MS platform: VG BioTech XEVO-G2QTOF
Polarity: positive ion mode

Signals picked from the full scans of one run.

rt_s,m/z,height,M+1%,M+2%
779,111.520,3.8e2,-,-
779,154.968,3.5e2,-,-
779,124.957,2.2e2,-,-
779,181.979,1.9e2,-,-
779,137.986,1.9e2,-,-
779,90.008,2.3e2,-,-
779,146.977,1.8e2,-,-
779,147.969,1.3e2,-,-
779,178.995,1.3e2,-,-
779,144.987,1.3e2,-,-
780,183.986,3.1e2,-,-
780,143.956,2.0e2,-,-
780,138.995,1.4e2,-,-
781,180.987,2.1e2,-,-
781,172.956,1.7e2,-,-
781,138.481,1.2e2,-,-
781,230.945,1.2e2,-,-
781,114.960,1.2e2,-,-
782,109.022,3.8e2,-,-
782,158.001,1.9e2,-,-
782,200.994,1.2e2,-,-
782,153.953,1.1e2,-,-
782,187.960,1.1e2,-,-
783,159.961,3.9e2,-,-
783,97.968,2.6e2,-,-
783,181.974,2.2e2,-,-
783,140.995,2.0e2,-,-
783,155.993,1.6e2,-,-
783,139.966,1.2e2,-,-
784,242.430,1.5e2,-,-
784,91.506,1.5e2,-,-
784,170.967,1.3e2,-,-
784,186.981,3.5e2,-,-
784,126.958,1.2e2,-,-
784,157.954,1.2e2,-,-
786,199.988,3.9e2,-,-
786,219.929,1.8e2,-,-
786,127.966,1.2e2,-,-
786,139.983,1.2e2,-,-
787,111.523,2.0e2,-,-
